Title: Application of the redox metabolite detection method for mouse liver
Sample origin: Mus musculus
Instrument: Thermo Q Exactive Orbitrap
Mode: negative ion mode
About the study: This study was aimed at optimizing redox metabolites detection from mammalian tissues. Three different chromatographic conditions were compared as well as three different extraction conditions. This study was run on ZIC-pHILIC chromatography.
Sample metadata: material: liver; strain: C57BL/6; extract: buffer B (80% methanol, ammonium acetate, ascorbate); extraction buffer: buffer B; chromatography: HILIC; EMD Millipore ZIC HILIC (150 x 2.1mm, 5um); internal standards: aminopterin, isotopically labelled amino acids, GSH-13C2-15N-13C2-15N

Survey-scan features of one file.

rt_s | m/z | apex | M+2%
1118 | 286.060 | 2.2e4 | -
1118 | 257.981 | 2.0e4 | -
1120 | 213.143 | 2.0e4 | -
1120 | 138.942 | 1.9e4 | -
1121 | 176.942 | 3.3e4 | -
1123 | 396.961 | 2.7e4 | -
1124 | 163.113 | 2.4e4 | -
1124 | 133.066 | 2.1e4 | -
1126 | 134.973 | 2.1e4 | -
1132 | 208.954 | 2.2e4 | -
1133 | 175.025 | 8.2e4 | -
1133 | 306.985 | 4.6e4 | -
1133 | 416.947 | 4.4e4 | -
1133 | 364.991 | 4.3e4 | -
1133 | 124.007 | 3.9e4 | -
1133 | 144.975 | 2.8e4 | -
1133 | 257.981 | 2.6e4 | -
1133 | 286.060 | 2.1e4 | -
1133 | 86.025 | 2.0e4 | -
1133 | 130.051 | 1.9e4 | -
1135 | 306.898 | 2.7e4 | -
1135 | 112.999 | 2.0e4 | -
1136 | 146.966 | 5.7e4 | -
1136 | 201.113 | 2.3e4 | -
1138 | 96.977 | 4.8e4 | -
1138 | 276.901 | 3.0e4 | -
1138 | 116.035 | 1.9e4 | -
1139 | 117.056 | 3.1e4 | -
1139 | 139.015 | 2.0e4 | -
1139 | 213.143 | 1.9e4 | -
1141 | 140.978 | 1.3e5 | -
1141 | 220.147 | 3.3e4 | -
1141 | 196.936 | 2.4e4 | -
1141 | 255.901 | 2.1e4 | -
1141 | 299.888 | 1.9e4 | -
1144 | 223.134 | 1.9e4 | -
1145 | 234.945 | 4.7e4 | -
1145 | 482.826 | 2.4e4 | -
1145 | 97.030 | 2.1e4 | -
1145 | 159.103 | 2.1e4 | -
1145 | 199.134 | 2.0e4 | -
1147 | 194.952 | 8.2e4 | -
1147 | 105.056 | 2.3e4 | -
1147 | 235.904 | 2.3e4 | -
1147 | 93.019 | 1.9e4 | -
1148 | 395.969 | 3.2e4 | -
1148 | 111.045 | 2.4e4 | -
1150 | 134.986 | 4.8e4 | -
1150 | 376.861 | 4.4e4 | -
1150 | 308.883 | 2.3e4 | -
1151 | 362.855 | 1.9e4 | -
1151 | 249.171 | 1.8e4 | -
1153 | 316.894 | 4.9e4 | -
1153 | 288.887 | 2.9e4 | -
1153 | 352.870 | 1.9e4 | -
1154 | 368.872 | 2.4e4 | -
1154 | 108.046 | 2.0e4 | -
1154 | 112.999 | 1.8e4 | -
1156 | 96.977 | 6.2e4 | -
1156 | 269.249 | 5.4e4 | -
1156 | 382.866 | 3.5e4 | -
1156 | 139.077 | 2.2e4 | -
1156 | 242.221 | 2.0e4 | -
1156 | 116.035 | 1.9e4 | -
1159 | 166.023 | 2.6e4 | -
1159 | 303.903 | 2.4e4 | -
1159 | 286.922 | 2.2e4 | -
1159 | 422.858 | 2.0e4 | -
1160 | 300.917 | 3.5e4 | -
1162 | 328.879 | 1.0e5 | -
1162 | 224.083 | 3.3e4 | -
1162 | 340.910 | 3.2e4 | -
1162 | 358.881 | 2.4e4 | -
1162 | 461.842 | 2.2e4 | -
1162 | 151.077 | 2.1e4 | -
1162 | 341.869 | 1.9e4 | -
1163 | 394.851 | 8.3e4 | -
1163 | 355.879 | 4.1e4 | -
1163 | 388.865 | 3.0e4 | -
1163 | 338.885 | 2.8e4 | -
1163 | 96.009 | 2.4e4 | -
1163 | 169.098 | 2.0e4 | -
1165 | 406.881 | 3.6e4 | -
1165 | 384.876 | 2.3e4 | -
1165 | 125.097 | 1.9e4 | -
1165 | 448.837 | 1.9e4 | -
1166 | 142.051 | 1.8e4 | -
1168 | 434.843 | 7.1e4 | -
1168 | 140.035 | 2.7e4 | -
1168 | 418.867 | 2.5e4 | -
1168 | 221.182 | 2.4e4 | -
1168 | 472.834 | 2.4e4 | -
1168 | 441.846 | 2.3e4 | -
1168 | 488.828 | 2.2e4 | -
1169 | 500.815 | 5.1e4 | -
1169 | 240.950 | 3.7e4 | -
1169 | 609.791 | 3.5e4 | -
1169 | 96.988 | 3.5e4 | -
1169 | 368.884 | 2.1e4 | -
1171 | 292.397 | 2.2e4 | -
1171 | 530.816 | 2.1e4 | -
1171 | 306.897 | 1.9e4 | -
1171 | 163.077 | 1.8e4 | -
1172 | 266.929 | 7.2e4 | -
1172 | 439.863 | 2.9e4 | -
1172 | 93.001 | 2.7e4 | -
1172 | 272.922 | 2.7e4 | -
1172 | 518.851 | 2.6e4 | -
1172 | 303.903 | 2.5e4 | -
1172 | 371.871 | 2.0e4 | -
1172 | 348.888 | 1.9e4 | -
1174 | 229.935 | 3.0e4 | -
1174 | 540.806 | 2.1e4 | -
1174 | 356.885 | 3.9e4 | -
1174 | 735.752 | 2.4e4 | -
1174 | 116.035 | 2.2e4 | -
1174 | 199.134 | 1.9e4 | -
1174 | 383.873 | 1.8e4 | -
1175 | 311.892 | 8.6e4 | -
1175 | 652.791 | 3.9e4 | -
1175 | 168.013 | 2.6e4 | -
1175 | 444.849 | 2.2e4 | -
1175 | 419.867 | 1.9e4 | -
1177 | 494.829 | 2.4e4 | -
1177 | 333.899 | 2.3e4 | -
1177 | 258.909 | 2.2e4 | -
1177 | 558.802 | 2.2e4 | -
1177 | 207.139 | 2.0e4 | -
1178 | 397.860 | 1.0e5 | -
1178 | 478.858 | 4.2e4 | -
1178 | 685.779 | 4.1e4 | -
1178 | 101.981 | 3.2e4 | -
1178 | 403.875 | 2.5e4 | -
1178 | 438.866 | 2.2e4 | -
1178 | 458.859 | 1.9e4 | -
1178 | 402.873 | 1.9e4 | -
1180 | 417.856 | 7.9e4 | -
1180 | 372.894 | 6.0e4 | -
1180 | 503.824 | 4.4e4 | -
1180 | 86.025 | 2.3e4 | -
1180 | 108.046 | 2.3e4 | -
1180 | 758.759 | 2.1e4 | -
1180 | 515.831 | 2.0e4 | -
1180 | 579.811 | 1.9e4 | -
1181 | 291.895 | 1.1e5 | -
1181 | 556.808 | 4.8e4 | -
1181 | 629.787 | 4.7e4 | -
1181 | 412.886 | 3.9e4 | -
1181 | 606.780 | 3.5e4 | -
1181 | 389.870 | 3.0e4 | -
1181 | 352.895 | 2.9e4 | -
1181 | 738.760 | 2.9e4 | -
1181 | 470.838 | 2.7e4 | -
1181 | 396.961 | 2.7e4 | -
1181 | 370.889 | 2.7e4 | -
1181 | 295.907 | 2.4e4 | -
1181 | 548.816 | 2.2e4 | -
1181 | 840.706 | 2.2e4 | -
1181 | 187.061 | 2.1e4 | -
1181 | 277.925 | 2.1e4 | -
1181 | 456.857 | 1.9e4 | -
1183 | 662.772 | 2.3e4 | -
1183 | 824.729 | 1.3e5 | -
1183 | 930.694 | 6.7e4 | -
1183 | 559.816 | 4.9e4 | -
1183 | 386.881 | 4.4e4 | -
1183 | 384.876 | 4.0e4 | -
1183 | 306.897 | 2.4e4 | -
1183 | 647.775 | 2.3e4 | -
1183 | 314.900 | 2.3e4 | -
1184 | 166.958 | 7.3e4 | -
1184 | 665.781 | 5.0e4 | -
1184 | 523.820 | 4.7e4 | -
1184 | 80.012 | 3.5e4 | -
1184 | 368.384 | 2.5e4 | -
1184 | 166.023 | 2.3e4 | -
1184 | 422.858 | 2.0e4 | -
1186 | 480.853 | 1.9e4 | -
1186 | 344.878 | 1.2e5 | -
1186 | 718.765 | 9.0e4 | -
1186 | 450.842 | 6.8e4 | -
1186 | 96.978 | 5.3e4 | -
1186 | 409.868 | 3.2e4 | -
1186 | 348.388 | 2.9e4 | -
1186 | 771.747 | 2.5e4 | -
1186 | 682.771 | 2.5e4 | -
1186 | 246.942 | 2.4e4 | -
1186 | 640.782 | 2.3e4 | -
1186 | 580.814 | 1.9e4 | -
1186 | 139.015 | 1.9e4 | -
1186 | 223.134 | 1.9e4 | -
1187 | 632.795 | 4.6e4 | -
1187 | 144.976 | 1.1e5 | -
1187 | 401.370 | 3.8e4 | -
1187 | 453.850 | 3.1e4 | -
1187 | 613.802 | 2.1e4 | -
1187 | 165.997 | 2.1e4 | -
1187 | 908.711 | 2.1e4 | -
1187 | 201.113 | 2.1e4 | -
1187 | 601.800 | 1.9e4 | -
